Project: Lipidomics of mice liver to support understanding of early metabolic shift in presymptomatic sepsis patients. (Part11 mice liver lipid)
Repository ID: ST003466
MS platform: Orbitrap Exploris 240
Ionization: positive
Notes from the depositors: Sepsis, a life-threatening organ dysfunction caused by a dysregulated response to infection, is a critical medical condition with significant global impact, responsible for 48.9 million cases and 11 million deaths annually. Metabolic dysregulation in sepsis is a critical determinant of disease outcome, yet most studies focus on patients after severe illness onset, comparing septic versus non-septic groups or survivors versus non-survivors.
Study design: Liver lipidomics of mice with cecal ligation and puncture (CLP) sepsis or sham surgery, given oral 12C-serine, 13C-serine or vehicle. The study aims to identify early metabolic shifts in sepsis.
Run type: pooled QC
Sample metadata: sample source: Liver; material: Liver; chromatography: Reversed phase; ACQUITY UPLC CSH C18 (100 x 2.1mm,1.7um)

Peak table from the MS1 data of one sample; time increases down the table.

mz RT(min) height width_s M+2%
855.149 11.38 2.3e6 11 -
817.193 11.38 1.3e6 11 -
878.267 11.38 5.1e5 13 -
841.216 11.38 3.3e5 11 -
857.148 11.39 1.6e6 11 29
876.267 11.39 6.9e5 13 -
1086.291 11.44 2.9e5 9 91
890.282 11.44 2.9e5 11 -
1058.256 11.48 9.5e5 12 98
796.622 11.50 6.7e5 15 12
658.541 11.52 3.9e6 11 -
663.496 11.53 2.5e6 11 -
679.470 11.53 1.7e6 11 -
700.588 11.53 4.8e5 11 -
686.572 11.54 1.2e6 11 -
1040.294 11.54 3.7e5 11 80
782.569 11.56 8.4e5 16 -
984.237 11.57 2.7e6 13 -
774.253 11.58 1.3e6 20 -
989.235 11.58 3.3e5 14 -
775.254 11.62 9.8e5 20 38
665.507 11.62 4.9e5 15 -
681.482 11.62 3.8e5 19 16
660.553 11.63 7.3e5 16 -
1103.265 11.64 9.8e5 19 29
1104.175 11.64 3.6e5 19 99
800.616 11.67 4.3e6 15 14
1100.266 11.67 1.6e6 19 100
794.569 11.68 7.5e5 13 20
1087.249 11.68 4.5e5 18 -
1050.208 11.68 3.7e5 18 -
1148.308 11.68 3.1e5 12 -
1072.235 11.73 1.9e6 18 94
770.569 11.73 1.9e6 12 16
1086.248 11.74 4.7e5 19 -
1088.248 11.75 4.5e5 19 43
1120.222 11.75 3.0e5 16 49
684.557 11.76 2.1e6 14 -
705.486 11.79 1.1e6 13 19
689.512 11.80 1.5e6 15 -
